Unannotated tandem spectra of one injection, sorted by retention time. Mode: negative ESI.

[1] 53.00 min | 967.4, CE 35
381.2(11%)
612.7(56%)
807.0(86%)
839.9(100%)
892.4(13%)
898.6(25%)
903.4(30%)
920.5(37%)
930.9(15%)
967.6(19%)

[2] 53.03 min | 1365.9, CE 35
1245.6(100%)

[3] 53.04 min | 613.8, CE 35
457.5(42%)
466.5(22%)
497.2(24%)
499.7(42%)
543.2(41%)
562.3(37%)
567.2(100%)
568.1(42%)
591.4(44%)
596.0(85%)

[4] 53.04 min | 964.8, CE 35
644.1(100%)
775.1(16%)
874.2(33%)
908.7(68%)

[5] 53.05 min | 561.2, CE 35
284.9(15%)
343.9(25%)
435.4(17%)
507.0(28%)
515.1(82%)
517.1(15%)
525.6(24%)
529.9(100%)
532.7(22%)
544.0(25%)

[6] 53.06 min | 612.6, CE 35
313.1(59%)
421.4(52%)
538.6(75%)
548.5(42%)
565.9(84%)
568.6(88%)
589.9(95%)
594.7(95%)
595.5(100%)
603.2(92%)

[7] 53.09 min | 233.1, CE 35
215.1(100%)

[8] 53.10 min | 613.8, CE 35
371.3(30%)
558.5(16%)
567.8(92%)
569.2(62%)
570.6(79%)
576.0(45%)
577.8(22%)
596.0(100%)
598.7(44%)
604.4(27%)

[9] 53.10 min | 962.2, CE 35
795.2(38%)
820.9(20%)
869.5(54%)
889.0(85%)
901.9(100%)
908.7(78%)
925.6(29%)
944.0(37%)
944.9(28%)
945.9(32%)

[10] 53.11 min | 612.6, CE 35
281.8(25%)
320.9(19%)
448.3(30%)
566.3(60%)
567.4(100%)
576.1(23%)
594.0(59%)
594.8(29%)
598.0(19%)
612.6(26%)

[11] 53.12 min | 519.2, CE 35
413.0(14%)
418.7(9%)
423.4(8%)
427.6(16%)
433.6(8%)
455.3(9%)
473.0(100%)
474.7(14%)
491.0(17%)
500.5(17%)

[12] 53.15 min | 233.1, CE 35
215.2(100%)

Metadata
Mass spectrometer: LTQ-FT (Thermo Fisher Scientific)
This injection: a blank or control run
Title: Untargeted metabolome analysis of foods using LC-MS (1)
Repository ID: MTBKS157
